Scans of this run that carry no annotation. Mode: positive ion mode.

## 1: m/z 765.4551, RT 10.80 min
#MZ|abundance
177.0217|1000
311.0635|283
353.0909|148
427.1263|54
571.5225|75
589.4589|917
590.4779|73
631.4944|90
641.4536|117
649.4472|49
691.4469|109
697.4588|74
705.3857|80
707.4952|72
709.5741|58
729.6115|88
746.7256|204
747.6502|729

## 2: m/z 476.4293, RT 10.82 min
#MZ|abundance
305.1212|51
357.3972|37
375.2687|36
393.2491|56
395.1132|66
417.4064|40
419.2766|39
420.2888|116
421.2192|51
431.3614|69
440.4758|91
441.4866|102
444.3719|57
448.1848|52
449.3606|34
458.3878|1000
459.3339|598
460.3338|33

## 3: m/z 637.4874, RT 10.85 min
#MZ|abundance
118.0859|25
171.1485|25
185.1644|170
213.1592|115
217.1540|129
293.1361|20
308.2573|46
326.2685|45
393.3463|694
421.3415|1000
439.3523|59
492.4134|22
637.4880|84

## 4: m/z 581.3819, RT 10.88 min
#MZ|abundance
109.1007|310
135.1165|484
203.1792|373
221.0805|310
231.1742|403
275.1276|375
289.1425|365
291.1581|390
305.1370|336
359.1843|679
377.1952|513
389.1946|336
441.2615|315
457.2582|334
495.3100|302
513.3205|396
563.3699|387
581.3890|1000

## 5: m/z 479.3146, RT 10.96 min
#MZ|abundance
325.2863|58
341.2130|209
357.2194|50
371.2253|76
377.2597|39
395.2622|244
405.3356|27
411.2119|42
419.3378|24
423.2630|56
433.3861|32
435.3258|25
437.2431|40
443.3835|88
451.4246|53
460.6858|85
461.3363|1000
462.2210|28

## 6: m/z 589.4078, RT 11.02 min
#MZ|abundance
144.9891|159
177.0152|1000
251.0285|99
395.4492|26
515.4293|40
533.3568|30
545.4056|29
553.4612|23
570.4975|82
571.4814|203

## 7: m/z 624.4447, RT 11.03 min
#MZ|abundance
393.3477|148
411.1315|39
445.4225|32
511.4519|31
556.4160|72
561.5420|34
564.5705|23
565.6381|33
566.4297|173
568.4250|53
578.5706|32
579.5718|26
588.4669|108
589.4811|136
592.4821|48
596.4404|40
606.5042|1000
607.4948|176

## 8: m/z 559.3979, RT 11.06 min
#MZ|abundance
119.0180|40
147.0017|1000
221.0589|97
395.3788|72
491.3067|65
503.3440|40
523.4402|34
540.4604|78
541.4522|267

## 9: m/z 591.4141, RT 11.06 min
#MZ|abundance
145.0062|36
177.0142|209
178.0222|100
251.1335|27
350.2625|21
411.3566|20
465.2979|24
523.3453|29
533.3190|1000
534.1315|35
535.3302|26
546.4415|30
555.4744|37
572.4945|117
573.4462|334
574.4122|61

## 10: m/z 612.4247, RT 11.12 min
#MZ|abundance
325.1814|90
343.1959|93
347.2246|83
365.2484|157
367.3107|142
375.2595|130
393.2356|406
411.2666|512
424.4793|82
431.2684|115
461.3282|91
481.2986|183
499.3073|1000
567.4074|91
576.4681|81
593.6168|85
594.5023|805
595.4676|112

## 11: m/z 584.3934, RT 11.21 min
#MZ|abundance
135.0492|26
343.2673|31
367.3001|24
393.2305|104
411.2082|233
417.3754|25
433.2894|57
435.2844|44
461.2685|101
479.3209|137
481.3192|34
499.2395|1000
516.4006|42
523.4082|26
549.4564|38
565.5779|46
566.5300|150
567.3495|393

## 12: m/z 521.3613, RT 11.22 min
#MZ|abundance
329.1402|103
341.1765|37
385.1916|155
397.2086|120
451.2981|35
453.2503|1000
465.2635|32
503.3738|186

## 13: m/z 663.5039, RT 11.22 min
#MZ|abundance
217.0724|62
330.1829|41
331.2225|30
385.3807|23
447.3710|30
448.3758|74
546.4398|52
547.4531|141
551.4327|34
564.4681|257
565.4644|1000
596.3868|21
607.5182|23
608.4089|131
636.4365|44
645.6945|47
646.5524|215
647.4586|32

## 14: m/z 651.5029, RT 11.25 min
#MZ|abundance
227.1124|28
231.1304|169
344.2436|127
421.3568|117
439.2858|28
520.4021|96
524.4392|30
534.4355|140
538.4121|620
552.3807|1000
553.0015|27
583.3870|44
623.5435|57
633.4784|167

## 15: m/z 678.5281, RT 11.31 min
#MZ|abundance
245.2407|141
246.1413|58
358.2998|80
359.3587|60
433.4530|69
434.4459|71
546.4380|67
547.4280|166
563.9409|54
564.6669|320
565.5103|1000
610.4189|47
620.5323|101
642.6381|61
650.6370|53
659.5891|90
660.5939|585
661.5284|209

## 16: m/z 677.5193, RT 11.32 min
#MZ|abundance
227.1603|21
245.1415|113
358.3038|79
424.3879|22
433.4081|85
451.4521|24
536.4686|22
546.4297|150
564.4501|1000
565.1365|27
609.4059|30
619.4884|56
621.4207|20
641.4621|36
649.5163|36
658.5850|51
659.5673|253
660.6346|24

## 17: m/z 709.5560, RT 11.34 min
#MZ|abundance
565.4304|130
585.3650|37
589.4371|44
607.4260|38
633.5495|44
641.4828|123
649.6219|34
650.8232|52
651.5136|435
653.4059|79
663.5001|76
664.5724|120
665.5281|46
673.5475|122
677.5219|38
690.6059|261
691.5683|1000
692.5422|81

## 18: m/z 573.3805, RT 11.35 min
#MZ|abundance
177.0752|82
265.2111|35
327.3338|36
369.1882|98
489.2971|25
503.3882|25
504.3247|64
505.3561|77
513.5203|38
515.4979|88
517.3619|47
527.4433|43
529.5292|28
536.5076|33
537.5264|107
554.4702|526
555.4542|1000
556.6470|51

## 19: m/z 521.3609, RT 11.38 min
#MZ|abundance
263.0600|41
280.9773|41
282.0157|22
282.9923|50
329.1353|89
341.1628|43
385.1925|133
397.2159|91
451.3214|25
453.2427|1000
465.2185|33
502.7681|38
503.3902|191
504.9101|232

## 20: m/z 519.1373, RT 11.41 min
#MZ|abundance
109.1009|27
147.0652|274
149.0445|358
207.0290|26
221.0838|142
223.0631|75
225.0424|24
281.0503|1000
281.1886|20
299.0609|418
326.9649|165
341.0166|116
344.9763|110
359.0287|59
407.0797|28
415.0355|185
463.1432|141

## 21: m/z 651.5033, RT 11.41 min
#MZ|abundance
213.0686|21
231.0825|153
344.2324|119
421.3161|126
439.2782|20
520.4219|134
534.4000|66
537.5220|55
538.4050|1000
552.4180|482
583.3521|47
623.5197|56
633.4125|166

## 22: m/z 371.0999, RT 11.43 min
#MZ|abundance
149.0446|57
266.9984|1000
268.9799|28
281.0501|120
285.0088|785
299.0613|41
315.1587|36
325.3279|46
339.0373|46
355.0691|909

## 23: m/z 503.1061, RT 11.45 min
#MZ|abundance
147.0653|521
149.0445|653
167.0549|36
221.0839|260
239.0944|45
281.0503|1000
299.0610|371
326.9650|383
341.0170|260
344.9756|222
359.0276|95
399.0050|20
415.0356|448

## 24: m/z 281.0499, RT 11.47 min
#MZ|abundance
149.1075|29
151.1367|44
165.1639|61
171.1618|67
175.0942|50
179.1204|40
195.1689|42
208.1705|46
221.1837|36
225.0221|294
239.2871|35
245.1521|301
246.2581|112
253.1979|73
263.1022|1000
264.1299|89
265.0540|36
267.9269|33

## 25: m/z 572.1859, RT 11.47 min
#MZ|abundance
203.1291|473
203.1445|588
225.0594|688
250.9695|650
283.0475|1000
357.0669|933
390.4730|528
472.8441|616
479.5541|592

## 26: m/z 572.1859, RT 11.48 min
#MZ|abundance
372.1002|31
373.0640|185
374.0143|66
375.0498|166
521.3146|37
522.2294|107
523.1077|1000
526.5222|21
536.5018|22
553.5741|149
554.4525|257
555.3449|28

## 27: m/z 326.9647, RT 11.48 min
#MZ|abundance
159.1936|90
199.1578|110
215.1026|182
229.2028|96
250.9872|125
253.1589|137
259.0179|88
267.1625|98
271.2525|531
280.1703|90
281.2631|212
285.3332|216
298.2720|194
299.2157|434
301.3282|139
308.3318|360
309.2414|1000
314.0543|116

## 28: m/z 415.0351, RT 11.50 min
#MZ|abundance
275.1263|450
290.1857|58
291.1432|299
326.9671|814
328.0907|76
331.2207|83
345.1397|131
347.2242|175
355.2772|63
357.2899|47
358.3779|133
359.2593|840
379.4069|83
382.3512|65
387.3210|54
396.3427|1000
397.3088|998
398.3897|50

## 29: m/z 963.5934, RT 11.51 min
#MZ|abundance
283.1472|75
311.1526|131
424.3203|150
451.4237|107
469.4269|68
495.3688|59
513.3042|906
614.4601|272
632.5295|159
761.5168|328
779.5166|283
816.5903|42
874.5814|266
892.5690|1000
893.5170|32
918.6768|36
935.6390|452
945.5993|406

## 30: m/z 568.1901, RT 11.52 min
#MZ|abundance
147.0656|114
149.0447|115
168.0446|55
223.0628|281
237.0786|861
266.9985|210
281.0506|647
285.0087|86
297.1791|55
299.0607|209
341.0186|162
355.0691|1000
371.0991|75
398.7944|60
415.0386|174
468.4000|70
519.1230|64
522.3456|81

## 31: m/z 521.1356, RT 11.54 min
#MZ|abundance
280.9480|196
282.1135|91
282.9751|244
299.0500|42
301.0063|24
329.1664|24
385.1328|35
397.2451|25
417.0524|25
453.2767|277
485.3276|24
502.4118|42
503.3836|193
504.9745|1000

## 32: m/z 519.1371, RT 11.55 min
#MZ|abundance
103.0807|34
147.0649|277
149.0445|285
163.0603|57
221.0839|111
223.0652|33
274.8648|36
281.0503|1000
299.0610|361
326.9645|286
341.0158|137
344.9752|172
359.0272|51
415.0351|252
419.2336|128
423.4145|30
461.9379|30
463.2617|90

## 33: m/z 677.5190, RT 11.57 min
#MZ|abundance
227.1563|36
231.1706|177
245.1739|49
344.2868|142
358.2541|43
433.4115|31
447.3807|140
465.3434|29
546.4619|138
550.5728|22
560.4789|135
563.2648|23
564.4744|842
565.1544|22
578.4720|1000
649.5966|68
658.8582|29
659.6021|148

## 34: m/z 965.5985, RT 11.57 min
#MZ|abundance
311.1571|110
425.2552|114
513.3201|425
514.3113|638
515.3208|338
615.4905|173
616.4376|150
762.5269|164
763.5352|281
780.5765|126
781.5553|212
875.7128|115
876.6212|269
893.7409|328
894.6109|1000
937.6667|540
946.8480|108
947.6674|518

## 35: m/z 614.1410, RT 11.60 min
#MZ|abundance
405.3144|21
431.1898|22
451.2742|44
505.0300|66
563.0167|26
577.4442|21
579.0662|1000
586.5251|30
595.4876|175
596.4796|370
597.0912|497

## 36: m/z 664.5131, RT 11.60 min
#MZ|abundance
346.2454|34
357.3301|40
410.4604|45
551.5068|60
552.4222|164
564.5110|33
565.5256|98
595.4684|35
596.4645|85
606.6322|60
607.5930|230
608.4454|957
621.6215|33
628.5670|101
629.4891|40
645.5890|160
646.5485|1000
647.4503|106

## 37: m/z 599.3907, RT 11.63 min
#MZ|abundance
275.0994|463
297.0383|127
315.1050|671
331.1147|471
359.1882|300
371.1828|305
387.2173|739
391.1719|357
399.1577|399
455.2323|576
463.3017|242
475.2805|254
523.3322|130
530.6637|115
531.3365|966
563.4232|124
580.6143|205
581.4488|1000

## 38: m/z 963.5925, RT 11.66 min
#MZ|abundance
283.0664|77
311.0579|129
424.2448|165
451.3455|101
469.3592|66
495.2575|62
513.2791|948
614.3929|252
632.4127|150
761.4754|306
779.4391|252
800.6240|29
816.6332|50
874.4907|258
892.5464|1000
918.5546|31
935.6562|409
945.5726|398

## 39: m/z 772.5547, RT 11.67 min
#MZ|abundance
399.2851|23
481.3227|84
622.9135|22
623.5241|277
655.4621|989
656.2930|24
673.4371|71
686.9137|30
687.5319|192
705.4547|1000
706.2110|24
719.5211|35
737.3678|285
753.5878|50
754.5550|181
755.4778|28

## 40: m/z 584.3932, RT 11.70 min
#MZ|abundance
243.1512|79
343.1657|75
367.3759|78
379.2227|119
393.2250|252
411.2387|502
417.3425|73
461.3056|338
479.3210|272
481.3692|90
498.5251|139
499.3157|866
515.3715|80
516.4105|196
549.4771|165
565.5017|403
566.5070|939
567.3760|1000

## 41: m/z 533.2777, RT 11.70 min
#MZ|abundance
176.9556|60
275.0603|55
331.2112|38
339.1973|34
343.2678|33
397.2141|59
399.2117|77
407.1197|45
409.2126|105
447.3430|34
463.2766|74
465.2627|1000
477.3390|71
481.2494|34
497.3165|33
514.5232|108
515.3745|496
516.3490|35

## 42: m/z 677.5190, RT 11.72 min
#MZ|abundance
213.0919|22
231.1075|178
344.2216|133
447.3737|120
465.3366|28
546.4301|152
560.4937|69
564.4222|1000
578.4014|502
649.5174|53
659.5171|75

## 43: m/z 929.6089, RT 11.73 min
#MZ|abundance
249.1319|43
277.0989|86
390.2115|109
451.3778|81
461.2750|36
469.3322|41
479.2954|751
614.4100|180
632.4562|144
653.5012|35
727.5005|270
745.5769|282
816.6078|55
840.6396|219
858.5851|1000
901.6328|378
911.0633|31
911.6709|324

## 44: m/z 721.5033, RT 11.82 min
#MZ|abundance
427.3538|33
513.3349|37
569.3334|34
581.3422|97
585.4352|39
597.3072|75
619.4642|196
635.4200|45
637.3671|100
652.5192|40
653.3873|349
661.6298|52
663.5264|54
665.4523|104
685.6019|146
702.6746|244
703.5394|1000
704.5284|58

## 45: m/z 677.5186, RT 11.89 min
#MZ|abundance
213.1176|34
231.1149|164
344.2279|148
447.3656|148
536.5412|20
546.4034|213
560.4191|31
563.8375|134
564.4792|1000
578.4338|156
641.5530|20
649.5270|35
658.7116|36
659.5398|170

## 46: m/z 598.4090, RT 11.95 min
#MZ|abundance
135.1502|54
343.0958|42
393.2021|222
411.2204|365
417.3035|49
435.2827|84
443.2946|70
447.3726|58
461.2564|264
479.2767|181
495.3172|50
512.5131|111
513.3045|1000
562.5267|58
563.3914|71
579.4972|129
580.5385|658
581.4060|773

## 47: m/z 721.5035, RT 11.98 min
#MZ|abundance
427.3127|35
569.3711|32
581.2579|66
585.2377|31
597.3647|43
619.4174|187
637.5241|56
651.3777|28
653.3159|302
661.6030|29
663.5213|27
665.3044|62
675.5969|29
677.7637|24
685.6233|145
702.5959|125
703.5422|1000
704.5236|57

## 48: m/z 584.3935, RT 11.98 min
#MZ|abundance
379.2356|111
380.2118|64
393.2275|293
411.2520|296
417.3173|105
435.2933|136
443.3074|121
461.3118|421
479.2768|219
481.3451|63
499.1693|801
516.4177|92
523.3677|98
548.5699|66
549.4408|106
565.5206|226
566.4848|630
567.3573|1000

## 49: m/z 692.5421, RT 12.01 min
#MZ|abundance
227.0728|20
245.1316|88
246.1420|41
358.2702|56
359.2484|43
447.3839|89
448.4467|59
551.5253|28
560.4666|145
561.4813|138
578.4615|533
579.4860|1000
656.5916|34
664.5917|49
673.5801|89
674.5853|365
675.4442|29

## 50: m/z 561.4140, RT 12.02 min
#MZ|abundance
144.9780|124
176.9850|1000
194.9921|21
493.3469|44
543.3029|260
561.4096|37

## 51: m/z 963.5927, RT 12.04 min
#MZ|abundance
283.1257|86
311.0922|155
424.2450|192
451.3716|109
469.3878|64
495.2763|61
513.2807|1000
614.4290|253
632.3790|173
761.4440|303
779.5327|247
800.6525|36
816.5363|37
834.6655|32
874.6010|254
892.5623|787
935.6155|526
945.6447|270

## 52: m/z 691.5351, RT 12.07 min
#MZ|abundance
227.1841|26
245.1288|128
358.2530|85
447.3640|73
465.3654|22
550.3646|24
560.4274|141
578.4199|1000
663.5621|39
673.5378|48

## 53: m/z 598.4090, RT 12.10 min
#MZ|abundance
367.2540|29
393.2642|108
405.3380|31
411.2825|197
435.4237|37
447.2553|43
461.2718|100
479.3136|121
495.3644|57
513.2980|1000
530.4360|30
537.4068|28
562.5008|49
563.3844|49
579.5443|111
580.5391|580
581.4047|478
582.1174|30

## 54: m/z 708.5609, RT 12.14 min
#MZ|abundance
346.1916|74
546.5363|28
568.3324|28
606.4485|25
607.5171|43
620.4189|27
639.4670|34
640.3636|91
650.6095|39
652.3720|71
662.6129|36
663.5242|253
664.4966|26
672.6203|111
673.5992|44
689.6998|115
690.6288|1000
691.5867|169

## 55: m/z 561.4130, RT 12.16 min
#MZ|abundance
144.9616|116
176.9953|1000
194.9860|21
367.4469|20
493.3260|27
517.4462|21
542.5214|24
543.4232|196

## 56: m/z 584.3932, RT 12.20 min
#MZ|abundance
343.2015|143
393.2615|313
411.2377|485
417.3710|104
431.3027|75
435.3797|83
443.3258|134
461.3105|427
479.3122|297
481.3174|122
498.2339|92
499.3189|850
516.3535|79
523.4468|80
549.5161|156
565.6450|170
566.7061|669
567.4235|1000

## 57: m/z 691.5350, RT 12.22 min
#MZ|abundance
227.1832|26
245.1568|156
358.2529|98
447.3723|85
465.2800|24
550.4133|22
560.5134|140
577.1161|23
578.4562|1000
663.4986|31
673.5756|51

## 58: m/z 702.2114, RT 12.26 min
#MZ|abundance
223.0686|50
280.8951|37
297.0390|53
355.0508|104
371.0823|216
429.0582|220
445.1035|352
519.2357|30
561.4476|23
633.5035|31
634.4134|34
651.1226|21
665.6284|474
666.8645|518
683.5850|1000
684.5897|638
685.4111|42

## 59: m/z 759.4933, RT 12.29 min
#MZ|abundance
211.0677|47
257.1739|277
275.1949|50
349.2737|149
485.2964|1000
487.3876|26
541.1799|36
553.2947|233
567.3383|57
623.5416|49
665.6746|24
683.7162|37
691.4458|32
701.7829|81
703.3876|31
723.6646|47
740.6032|75
741.5933|295

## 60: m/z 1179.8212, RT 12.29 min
#MZ|abundance
661.3157|54
773.7510|54
859.7237|76
941.7160|36
1063.2916|40
1091.7896|55
1103.8954|42
1110.9282|81
1111.8925|55
1119.9713|38
1121.8429|56
1125.8134|89
1135.8853|150
1143.8630|199
1147.8047|149
1151.9915|111
1161.8679|1000
1162.8149|131

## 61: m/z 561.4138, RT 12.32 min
#MZ|abundance
144.9400|112
177.0107|1000
367.3386|25
425.3358|27
437.3119|25
477.4095|23
481.4256|26
492.5909|22
493.3326|156
499.4459|101
505.3228|39
515.5144|27
517.4687|118
525.4324|82
542.6011|173
543.4271|689
544.2684|43
561.4160|163

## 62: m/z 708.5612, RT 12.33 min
#MZ|abundance
568.3818|21
582.3972|28
584.3234|31
606.3507|36
620.4031|20
639.4422|27
640.3844|124
650.4877|82
652.4298|58
662.7103|20
663.5280|61
671.7866|27
672.5585|117
673.4742|69
676.5345|26
689.7598|148
690.6047|1000
691.5159|148

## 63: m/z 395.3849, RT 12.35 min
#MZ|abundance
145.1409|43
147.0882|35
159.0744|49
199.1700|34
213.0453|38
227.1145|51
241.1251|95
247.1549|41
255.1665|94
269.1823|114
283.2910|76
297.2448|117
311.2866|195
325.2764|72
339.3517|74
359.3640|120
377.3251|1000
378.3246|57

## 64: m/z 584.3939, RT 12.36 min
#MZ|abundance
332.2249|164
393.3356|110
411.2273|178
461.3653|172
479.3568|103
481.3828|57
498.4273|107
499.3407|282
502.4946|84
515.3856|95
516.3464|353
541.3984|157
542.3910|197
548.5280|94
549.4440|81
565.5488|389
566.4914|1000
567.3952|478

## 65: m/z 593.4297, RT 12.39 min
#MZ|abundance
467.3582|28
523.3779|21
525.2629|90
533.4232|36
535.3146|1000
537.3323|22
547.4056|24
551.5571|27
557.5712|73
565.4777|21
574.6160|123
575.4612|674
576.3823|26

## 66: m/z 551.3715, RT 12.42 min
#MZ|abundance
275.1274|37
277.1431|86
291.1580|38
292.1617|85
293.1572|38
342.2131|70
343.2157|66
357.2053|112
358.2083|300
359.2116|242
409.2337|55
415.2793|30
426.2723|39
427.2389|58
427.2879|33
483.2938|49
483.3497|61
533.2779|1000

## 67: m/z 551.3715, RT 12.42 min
#MZ|abundance
343.2230|31
347.1950|36
357.1897|31
358.3338|35
414.2932|37
415.3369|71
425.2776|75
426.3190|41
427.2618|102
465.3517|65
481.3753|57
482.4512|218
483.3729|1000
495.3294|63
515.5471|41
521.4860|33
533.3205|780
534.1872|30

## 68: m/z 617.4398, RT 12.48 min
#MZ|abundance
144.9584|133
177.0047|1000
251.0363|56
423.4343|28
493.3333|27
531.3336|28
543.5268|50
549.3374|101
561.4311|31
581.3970|53
599.4944|373

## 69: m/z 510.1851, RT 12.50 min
#MZ|abundance
163.0595|25
237.0786|1000
238.0792|355
239.0753|789
311.0974|22
313.0936|34

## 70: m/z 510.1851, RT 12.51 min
#MZ|abundance
236.9807|130
238.0093|48
239.0232|135
313.1100|26
460.3293|56
461.1273|1000
461.7340|34
492.4450|22

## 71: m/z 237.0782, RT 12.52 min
#MZ|abundance
104.1353|35
113.1276|48
121.1595|75
123.0396|69
137.1820|114
147.0142|61
153.0952|31
173.1114|57
179.0674|54
183.0021|35
191.1697|34
193.1013|27
194.9875|135
201.1872|74
207.1213|80
218.1700|87
219.1804|1000
221.1331|53

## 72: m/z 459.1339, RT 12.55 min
#MZ|abundance
149.0446|29
163.0603|194
181.0707|20
221.0841|120
237.0787|1000
266.9986|31
281.0505|64
285.0090|26
299.0613|25
355.0693|96

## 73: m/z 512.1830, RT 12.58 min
#MZ|abundance
237.0786|424
238.0791|278
239.0753|1000
240.0766|207
241.0711|180
313.0960|23

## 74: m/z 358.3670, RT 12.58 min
#MZ|abundance
120.1310|83
221.0732|62
222.0420|93
227.1301|239
235.1270|343
236.0919|339
237.0513|95
238.0942|172
274.1545|88
275.1635|104
300.1886|64
301.1617|159
302.2163|191
303.2649|110
326.2849|83
339.3017|101
340.2816|1000
341.1841|404

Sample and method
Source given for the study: soil microbial community
MS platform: LTQ Orbitrap Velos Pro
Treatment: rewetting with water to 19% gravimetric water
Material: arid grassland soil
Method: LC-MS/MS positive mode, reversed-phase lipidomics
Time: 20 min after wet-up
Dataset: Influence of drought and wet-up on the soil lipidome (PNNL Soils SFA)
